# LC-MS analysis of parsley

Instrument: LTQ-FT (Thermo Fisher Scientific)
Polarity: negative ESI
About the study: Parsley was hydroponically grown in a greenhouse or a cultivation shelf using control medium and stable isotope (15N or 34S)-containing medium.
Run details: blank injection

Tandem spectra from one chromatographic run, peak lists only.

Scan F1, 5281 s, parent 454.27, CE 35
mz = [200.92, 407.81, 408.54, 436.05];
intensity = [5, 60, 100, 9];

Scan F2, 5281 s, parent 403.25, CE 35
mz = [327.59, 341.28, 359.05, 361.11, 362.07, 387.43, 389.19];
intensity = [5, 28, 24, 7, 8, 100, 5];

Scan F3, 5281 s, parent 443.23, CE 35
mz = [169.26, 253.09, 261.16, 265.46, 337.29, 353.50, 355.03, 370.69, 375.10, 387.35, 389.40, 397.03, 399.27, 404.90, 407.37, 414.65, 425.30, 433.51];
intensity = [11, 18, 8, 11, 15, 43, 14, 15, 15, 100, 16, 12, 26, 17, 39, 9, 55, 12];

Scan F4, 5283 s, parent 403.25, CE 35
mz = [145.15, 153.06, 171.16, 211.01, 290.32, 321.35, 339.23, 347.24, 357.17, 359.03, 362.27, 371.67, 384.78, 385.39, 386.18, 387.36, 397.15];
intensity = [4, 7, 6, 14, 7, 5, 77, 5, 100, 12, 10, 5, 21, 66, 4, 34, 6];

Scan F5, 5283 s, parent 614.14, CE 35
mz = [282.83, 330.43, 361.21, 379.41, 501.17, 544.51, 546.33, 555.66, 567.42, 568.46, 569.80, 570.66, 577.68, 579.24, 595.08, 596.08, 605.94, 613.93];
intensity = [14, 31, 17, 20, 14, 12, 65, 25, 53, 42, 33, 20, 38, 62, 87, 68, 55, 100];

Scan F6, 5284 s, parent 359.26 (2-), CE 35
mz = [341.33];
intensity = [100];

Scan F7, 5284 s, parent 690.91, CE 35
mz = [233.14, 387.42, 484.57, 538.26, 581.21, 582.07, 586.34, 593.09, 633.31, 644.30, 645.03, 645.98, 654.72, 655.37, 672.76, 673.51, 676.48, 690.57];
intensity = [19, 18, 25, 36, 61, 87, 19, 40, 31, 74, 58, 51, 27, 23, 100, 31, 28, 46];

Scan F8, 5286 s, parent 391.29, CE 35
mz = [327.48, 345.22, 347.23, 373.41];
intensity = [10, 100, 6, 36];

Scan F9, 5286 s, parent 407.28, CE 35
mz = [343.43, 389.42];
intensity = [10, 100];

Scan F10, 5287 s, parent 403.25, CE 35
mz = [149.47, 152.98, 231.01, 277.02, 317.27, 339.28, 357.31, 358.36, 359.42, 367.38, 376.06, 384.98, 385.64, 387.34];
intensity = [5, 5, 9, 10, 10, 100, 76, 7, 9, 7, 4, 78, 38, 35];

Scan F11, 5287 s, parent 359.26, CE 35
mz = [341.34];
intensity = [100];

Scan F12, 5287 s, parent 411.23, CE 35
mz = [263.20, 281.47, 285.20, 305.09, 333.48, 339.31, 343.52, 349.56, 351.53, 357.31, 365.17, 366.84, 368.07, 375.13, 390.75, 392.21, 393.34, 395.22];
intensity = [9, 9, 8, 10, 9, 100, 9, 16, 14, 79, 14, 42, 34, 18, 23, 23, 50, 35];

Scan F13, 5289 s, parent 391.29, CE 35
mz = [327.30, 337.38, 345.20, 347.16, 373.26];
intensity = [15, 7, 100, 7, 46];

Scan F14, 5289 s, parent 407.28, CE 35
mz = [343.38, 389.36];
intensity = [9, 100];

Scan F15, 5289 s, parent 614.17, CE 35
mz = [212.99, 235.23, 257.33, 316.74, 319.87, 341.24, 357.12, 398.10, 485.36, 504.87, 567.50, 568.22, 570.59, 572.82, 580.52, 595.71, 596.73, 614.23];
intensity = [44, 33, 24, 100, 18, 38, 33, 21, 36, 15, 98, 95, 43, 26, 51, 94, 73, 33];

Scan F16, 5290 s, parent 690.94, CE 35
mz = [379.03, 420.03, 465.34, 556.41, 583.20, 588.57, 597.90, 622.65, 627.19, 628.03, 644.60, 646.77, 659.16, 667.31, 671.21, 673.23, 675.03, 690.72];
intensity = [9, 9, 10, 9, 9, 15, 66, 18, 23, 10, 42, 24, 22, 11, 18, 82, 36, 100];

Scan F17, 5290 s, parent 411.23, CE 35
mz = [227.12, 237.25, 245.55, 263.87, 321.26, 339.37, 343.00, 353.02, 355.73, 357.38, 365.43, 366.12, 367.14, 375.20, 390.81, 392.70, 393.39, 395.31];
intensity = [8, 10, 10, 8, 19, 100, 20, 18, 9, 66, 12, 6, 43, 22, 15, 24, 31, 13];

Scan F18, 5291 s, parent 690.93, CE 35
mz = [280.88, 347.62, 360.16, 432.87, 529.74, 579.29, 581.08, 586.30, 603.41, 644.87, 646.87, 655.08, 663.72, 672.10, 673.00, 681.28, 682.23, 690.80];
intensity = [18, 26, 27, 28, 26, 23, 38, 17, 34, 100, 24, 60, 24, 29, 40, 18, 25, 78];

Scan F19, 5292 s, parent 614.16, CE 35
mz = [284.13, 384.08, 475.73, 497.55, 539.49, 541.20, 542.33, 560.79, 567.54, 568.17, 569.05, 570.39, 578.18, 593.72, 595.40, 596.78, 605.48, 614.13];
intensity = [18, 25, 36, 34, 24, 34, 19, 24, 16, 27, 15, 55, 46, 100, 61, 36, 63, 21];

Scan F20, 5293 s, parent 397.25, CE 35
mz = [185.50, 195.09, 231.08, 249.17, 251.14, 295.29, 325.40, 327.15, 329.03, 331.38, 335.44, 343.56, 351.24, 353.19, 357.16, 379.07, 380.03];
intensity = [4, 11, 5, 6, 100, 6, 12, 8, 7, 8, 9, 25, 15, 27, 7, 41, 18];

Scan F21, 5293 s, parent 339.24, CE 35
mz = [183.04, 285.14, 295.35, 303.77, 311.23, 311.91, 321.23, 323.30];
intensity = [6, 9, 20, 4, 4, 6, 100, 37];

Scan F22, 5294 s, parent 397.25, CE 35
mz = [251.16, 253.54, 311.44, 313.25, 343.40, 350.99, 353.12, 359.14, 362.05, 379.24, 380.11];
intensity = [100, 5, 4, 6, 23, 6, 14, 5, 6, 34, 8];

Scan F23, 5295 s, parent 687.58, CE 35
mz = [339.85, 477.85, 559.96, 591.46, 621.74, 629.64, 631.30, 641.65, 642.28, 649.59, 651.49, 669.16, 669.99, 687.58];
intensity = [7, 6, 4, 5, 7, 9, 5, 100, 9, 14, 18, 23, 6, 5];

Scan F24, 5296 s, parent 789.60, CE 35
mz = [458.38, 511.39, 536.68, 537.89, 609.71, 660.70, 681.21, 682.55, 721.29, 722.94, 733.14, 740.23, 743.40, 744.10, 751.54, 771.49, 772.63, 789.58];
intensity = [6, 13, 28, 19, 16, 61, 44, 10, 29, 25, 8, 38, 75, 12, 9, 79, 100, 46];

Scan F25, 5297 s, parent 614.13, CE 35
mz = [339.29, 351.30, 362.26, 399.40, 425.28, 457.75, 482.93, 518.57, 546.20, 552.63, 568.07, 569.58, 570.52, 573.53, 577.38, 578.03, 596.02, 612.20];
intensity = [24, 23, 26, 35, 14, 15, 30, 59, 19, 18, 58, 14, 39, 16, 15, 45, 100, 74];

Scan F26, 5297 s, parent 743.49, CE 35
mz = [255.30, 256.33, 277.37, 278.27, 279.38, 319.20, 363.19, 414.14, 484.38, 488.43, 507.12, 508.42, 509.53, 681.15, 699.51, 701.01, 710.26, 727.21];
intensity = [9, 5, 18, 8, 6, 7, 7, 10, 8, 5, 19, 41, 12, 100, 5, 11, 9, 8];

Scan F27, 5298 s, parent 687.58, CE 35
mz = [549.34, 559.53, 614.46, 625.50, 641.68, 643.50, 655.00, 668.99, 670.02, 679.23];
intensity = [9, 8, 5, 8, 100, 6, 13, 25, 8, 14];

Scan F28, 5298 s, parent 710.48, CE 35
mz = [279.37, 280.39, 305.24, 429.31, 625.65, 642.18, 666.58, 674.08, 692.22];
intensity = [100, 26, 5, 5, 5, 5, 6, 4, 13];

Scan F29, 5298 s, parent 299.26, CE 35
mz = [157.08, 185.01, 185.90, 197.30, 223.14, 237.29, 239.18, 253.46, 255.34, 262.05, 263.08, 263.91, 271.22, 279.16, 281.21, 282.16, 283.13, 284.20];
intensity = [7, 6, 5, 4, 5, 25, 8, 22, 14, 85, 47, 100, 5, 11, 89, 11, 22, 7];

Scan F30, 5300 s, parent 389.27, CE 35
mz = [343.26, 371.36, 372.35, 373.32];
intensity = [9, 100, 11, 13];

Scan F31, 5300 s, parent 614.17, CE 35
mz = [311.08, 379.45, 443.05, 473.11, 503.26, 530.62, 537.44, 540.13, 553.99, 568.07, 570.25, 572.42, 578.31, 594.34, 595.40, 596.08, 596.91, 612.31];
intensity = [19, 16, 17, 40, 48, 33, 48, 45, 19, 100, 48, 19, 62, 33, 37, 69, 22, 52];

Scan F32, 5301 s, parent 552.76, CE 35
mz = [219.94, 221.94, 293.11, 355.38, 456.29, 457.48, 479.36, 484.97, 491.65, 495.92, 505.40, 506.39, 507.26, 508.17, 516.32, 534.82, 535.56, 552.90];
intensity = [12, 44, 10, 10, 100, 11, 10, 17, 32, 12, 11, 19, 35, 35, 36, 62, 27, 19];

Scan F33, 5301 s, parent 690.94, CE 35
mz = [222.93, 301.94, 355.60, 454.22, 494.39, 567.12, 580.98, 622.27, 623.77, 625.28, 632.73, 638.04, 639.05, 644.87, 672.98, 674.27, 681.66, 690.76];
intensity = [7, 6, 6, 5, 6, 7, 5, 14, 7, 11, 14, 13, 10, 35, 100, 15, 7, 26];

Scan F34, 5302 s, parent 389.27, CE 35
mz = [343.26, 371.36, 372.30, 373.31];
intensity = [4, 100, 15, 12];

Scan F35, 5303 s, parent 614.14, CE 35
mz = [267.28, 302.42, 341.36, 342.70, 427.31, 465.26, 529.02, 540.33, 546.20, 549.06, 567.69, 569.70, 570.41, 573.47, 581.70, 595.70, 605.46, 614.16];
intensity = [15, 20, 9, 10, 7, 10, 13, 17, 19, 24, 100, 35, 32, 13, 19, 66, 23, 9];

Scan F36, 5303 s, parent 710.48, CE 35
mz = [279.25, 280.17, 387.31, 447.32, 550.99, 650.81, 656.70, 664.40, 674.33, 691.69, 693.05, 710.50];
intensity = [100, 18, 6, 22, 7, 9, 5, 6, 6, 18, 7, 20];

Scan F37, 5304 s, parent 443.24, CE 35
mz = [179.17, 227.10, 317.39, 324.29, 353.44, 355.08, 370.80, 375.05, 375.96, 381.08, 387.35, 388.79, 389.56, 397.41, 399.26, 407.04, 425.38, 426.23];
intensity = [12, 11, 9, 9, 42, 11, 11, 7, 9, 12, 100, 11, 20, 29, 33, 11, 24, 8];

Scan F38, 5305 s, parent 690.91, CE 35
mz = [433.32, 480.35, 530.77, 573.43, 582.24, 582.94, 607.23, 617.27, 644.03, 644.76, 645.37, 646.93, 654.33, 659.27, 667.66, 670.26, 672.91, 690.74];
intensity = [47, 24, 23, 24, 82, 46, 22, 23, 30, 100, 26, 67, 73, 57, 92, 28, 67, 29];

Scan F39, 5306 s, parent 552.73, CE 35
mz = [203.83, 221.83, 253.98, 423.21, 454.27, 455.34, 456.37, 457.30, 461.57, 506.48, 507.41, 508.24, 509.50, 514.05, 516.33, 517.18, 534.97, 544.04];
intensity = [35, 75, 11, 7, 9, 18, 100, 21, 8, 14, 23, 28, 13, 17, 22, 23, 8, 11];

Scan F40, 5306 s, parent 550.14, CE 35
mz = [201.99, 219.90, 454.33, 504.30, 505.37, 514.17, 526.84, 531.71, 535.59];
intensity = [11, 58, 100, 7, 11, 33, 5, 10, 11];

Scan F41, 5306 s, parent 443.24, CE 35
mz = [243.01, 277.50, 319.27, 321.22, 335.32, 337.30, 339.46, 353.37, 357.24, 375.00, 381.53, 387.35, 389.51, 397.16, 401.64, 407.77, 424.77, 425.57];
intensity = [12, 6, 6, 9, 16, 13, 29, 66, 10, 6, 6, 100, 12, 60, 9, 13, 57, 55];

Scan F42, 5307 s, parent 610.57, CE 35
mz = [279.95, 407.00, 451.34, 472.04, 513.96, 514.59, 520.42, 535.97, 542.87, 547.46, 564.26, 564.90, 566.29, 567.45, 574.42, 592.59, 601.62, 602.72];
intensity = [21, 24, 23, 28, 30, 59, 15, 37, 49, 14, 70, 15, 22, 33, 43, 100, 66, 32];

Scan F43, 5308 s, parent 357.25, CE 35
mz = [187.11, 285.33, 297.27, 299.32, 313.21, 315.44, 323.33, 339.34, 341.37];
intensity = [4, 6, 4, 8, 5, 5, 9, 100, 14];

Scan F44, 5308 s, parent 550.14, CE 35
mz = [201.96, 219.92, 292.82, 403.88, 454.25, 463.48, 476.60, 482.08, 489.55, 495.55, 503.39, 504.53, 505.45, 506.24, 512.19, 514.02, 531.20, 533.00];
intensity = [29, 74, 10, 6, 100, 5, 8, 6, 9, 11, 7, 8, 7, 10, 8, 44, 6, 43];

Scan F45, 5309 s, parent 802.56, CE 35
mz = [531.68, 738.56, 742.65, 784.10];
intensity = [5, 6, 100, 10];

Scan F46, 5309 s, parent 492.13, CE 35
mz = [219.77, 341.80, 445.57, 446.56, 448.66, 454.21, 455.28, 456.22, 473.22, 474.60];
intensity = [5, 6, 19, 5, 5, 50, 15, 100, 9, 17];

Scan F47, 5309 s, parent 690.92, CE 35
mz = [281.08, 320.23, 381.13, 420.02, 544.15, 581.17, 582.28, 602.36, 609.52, 616.58, 622.32, 643.05, 644.52, 654.68, 663.03, 672.99, 681.61, 690.66];
intensity = [19, 12, 26, 28, 13, 54, 35, 16, 19, 19, 39, 15, 28, 44, 17, 74, 45, 100];

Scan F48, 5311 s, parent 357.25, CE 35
mz = [201.12, 271.23, 297.45, 299.22, 315.26, 321.28, 323.30, 339.28, 341.28];
intensity = [6, 5, 4, 5, 5, 5, 7, 100, 16];

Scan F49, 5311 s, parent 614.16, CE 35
mz = [281.83, 370.39, 393.51, 428.26, 438.53, 455.16, 467.45, 521.45, 541.72, 549.04, 568.42, 570.62, 578.17, 581.61, 590.47, 596.50, 597.24, 614.26];
intensity = [29, 34, 31, 49, 75, 71, 57, 44, 57, 48, 65, 47, 100, 36, 46, 46, 39, 50];

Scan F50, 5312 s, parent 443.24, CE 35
mz = [156.84, 169.29, 259.24, 325.29, 335.49, 337.34, 351.25, 353.45, 355.37, 387.34, 389.21, 397.20, 407.20, 408.17, 415.17, 424.18, 425.14, 425.76];
intensity = [9, 23, 13, 12, 11, 15, 10, 56, 19, 100, 26, 31, 20, 10, 28, 22, 54, 32];

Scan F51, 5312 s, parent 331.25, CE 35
mz = [251.34, 268.15, 269.40, 273.17, 285.14, 287.28, 313.26];
intensity = [11, 14, 6, 5, 37, 5, 100];

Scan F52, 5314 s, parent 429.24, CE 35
mz = [159.12, 339.37, 341.28, 342.10, 343.20, 355.34, 357.36, 367.30, 382.70, 383.34, 385.68, 393.04, 401.72, 410.23, 411.15, 412.48, 413.29, 414.54];
intensity = [25, 100, 43, 14, 45, 20, 18, 15, 16, 44, 32, 22, 37, 29, 63, 40, 33, 31];

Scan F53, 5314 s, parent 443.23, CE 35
mz = [196.90, 307.41, 315.47, 337.33, 339.46, 353.19, 355.37, 363.80, 371.28, 387.46, 388.50, 397.10, 398.87, 400.11, 407.25, 412.27, 425.07, 425.74];
intensity = [12, 6, 5, 19, 14, 35, 6, 5, 11, 100, 19, 11, 5, 9, 12, 6, 33, 31];

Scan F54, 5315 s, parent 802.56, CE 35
mz = [671.47, 726.43, 741.01, 742.59, 743.62, 749.26, 757.57, 785.03, 786.20];
intensity = [10, 4, 14, 23, 100, 6, 19, 19, 7];

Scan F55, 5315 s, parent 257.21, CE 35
mz = [163.08, 185.14, 195.09, 199.05, 201.70, 202.88, 211.20, 213.35, 221.18, 239.15, 239.83, 241.27];
intensity = [7, 30, 12, 6, 5, 4, 23, 11, 7, 100, 7, 14];

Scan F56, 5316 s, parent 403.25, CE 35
mz = [148.89, 339.16, 341.48, 357.18, 358.95, 360.03, 367.31, 380.04, 384.68, 385.31, 386.37, 387.33];
intensity = [5, 55, 8, 30, 10, 8, 14, 7, 30, 100, 9, 46];

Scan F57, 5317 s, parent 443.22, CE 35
mz = [221.05, 255.39, 283.33, 335.35, 339.16, 353.43, 370.77, 374.83, 381.55, 387.39, 389.53, 397.36, 399.38, 407.39, 411.66, 415.53, 425.14, 425.91];
intensity = [14, 9, 9, 9, 13, 45, 15, 8, 14, 100, 14, 28, 20, 16, 17, 8, 26, 15];

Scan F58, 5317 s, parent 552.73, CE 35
mz = [204.03, 220.08, 221.85, 330.60, 456.20, 499.56, 501.69, 506.42, 507.38, 508.59, 514.23, 516.15, 517.35, 534.24, 535.28, 536.73, 543.77, 552.88];
intensity = [18, 13, 53, 20, 79, 20, 14, 28, 37, 26, 17, 46, 24, 100, 80, 24, 24, 48];

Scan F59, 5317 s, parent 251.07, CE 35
mz = [111.04, 122.25, 148.80, 162.96, 167.33, 195.21, 205.13, 205.85, 207.20, 208.26, 209.31, 215.23, 222.42, 223.19, 232.90, 233.59, 243.13, 250.97];
intensity = [2, 8, 4, 3, 4, 43, 6, 9, 19, 13, 49, 6, 16, 6, 15, 4, 6, 100];

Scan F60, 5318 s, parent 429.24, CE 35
mz = [193.20, 263.34, 315.22, 325.42, 339.33, 341.27, 342.21, 343.44, 383.06, 384.48, 385.32, 386.06, 393.07, 410.63, 411.41, 412.10, 414.42, 428.91];
intensity = [17, 13, 12, 33, 86, 100, 12, 16, 41, 20, 25, 25, 13, 14, 60, 13, 29, 22];

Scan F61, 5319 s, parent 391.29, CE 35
mz = [299.41, 327.38, 337.34, 345.20, 373.31, 374.32, 375.28];
intensity = [5, 16, 6, 100, 37, 7, 5];

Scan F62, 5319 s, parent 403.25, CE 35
mz = [123.16, 148.81, 205.47, 311.53, 338.71, 339.41, 341.31, 346.14, 353.67, 357.20, 358.00, 359.44, 367.24, 369.33, 373.19, 385.28, 386.12, 387.36];
intensity = [9, 11, 10, 9, 11, 79, 13, 7, 7, 60, 9, 23, 12, 12, 7, 100, 7, 57];

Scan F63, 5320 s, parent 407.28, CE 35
mz = [343.37, 389.35];
intensity = [8, 100];

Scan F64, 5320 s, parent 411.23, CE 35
mz = [239.41, 284.97, 321.42, 325.30, 339.28, 349.47, 353.08, 357.27, 364.86, 367.19, 368.18, 390.47, 391.21, 392.52, 393.41, 395.17];
intensity = [8, 6, 11, 7, 100, 5, 9, 29, 4, 41, 5, 7, 7, 44, 45, 23];

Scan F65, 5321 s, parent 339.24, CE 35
mz = [183.09, 245.07, 285.15, 295.31, 321.27, 321.94, 323.38];
intensity = [15, 5, 14, 12, 100, 9, 33];

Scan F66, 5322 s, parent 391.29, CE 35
mz = [299.31, 316.87, 327.38, 337.32, 345.22, 373.33];
intensity = [7, 6, 19, 7, 100, 63];

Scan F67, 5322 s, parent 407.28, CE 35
mz = [343.36, 389.36];
intensity = [9, 100];

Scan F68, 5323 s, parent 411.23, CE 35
mz = [258.23, 263.21, 281.20, 297.48, 337.31, 339.31, 354.53, 357.38, 359.56, 365.10, 365.99, 367.09, 375.51, 391.42, 392.29, 393.34, 394.32, 395.23];
intensity = [5, 6, 8, 7, 9, 100, 5, 34, 21, 14, 15, 21, 5, 11, 30, 39, 15, 22];

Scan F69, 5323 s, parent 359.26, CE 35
mz = [341.33, 343.36];
intensity = [100, 5];

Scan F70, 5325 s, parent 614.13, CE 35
mz = [311.05, 345.98, 412.22, 479.56, 509.86, 536.85, 541.98, 551.53, 558.17, 567.48, 568.23, 570.50, 577.34, 578.60, 584.28, 595.86, 596.62, 614.00];
intensity = [18, 16, 19, 28, 25, 19, 59, 19, 28, 60, 67, 41, 67, 29, 33, 100, 18, 54];

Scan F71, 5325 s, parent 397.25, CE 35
mz = [169.09, 206.93, 215.24, 251.05, 313.18, 325.48, 335.37, 343.31, 351.28, 352.56, 353.39, 355.31, 362.01, 365.37, 367.47, 376.95, 379.12, 380.13];
intensity = [10, 9, 9, 84, 7, 36, 14, 95, 37, 6, 31, 7, 13, 6, 7, 6, 100, 32];

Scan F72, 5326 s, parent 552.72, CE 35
mz = [203.88, 221.94, 299.97, 440.44, 453.81, 456.18, 457.15, 462.66, 473.36, 480.40, 493.59, 494.75, 505.82, 507.17, 508.42, 516.27, 534.04, 535.39];
intensity = [22, 58, 8, 8, 8, 100, 11, 10, 7, 12, 19, 10, 15, 41, 8, 17, 25, 20];

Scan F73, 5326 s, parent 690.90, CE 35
mz = [337.26, 406.30, 423.00, 582.05, 628.50, 631.29, 644.71, 645.68, 646.46, 654.45, 673.04, 675.18, 675.82, 680.03, 688.14, 690.84];
intensity = [12, 6, 14, 32, 8, 8, 22, 7, 13, 37, 100, 5, 8, 11, 5, 46];

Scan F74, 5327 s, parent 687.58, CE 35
mz = [311.04, 433.45, 625.68, 641.10, 641.78, 643.65, 647.52, 650.33, 652.80, 669.65];
intensity = [5, 5, 5, 25, 100, 5, 6, 5, 6, 12];
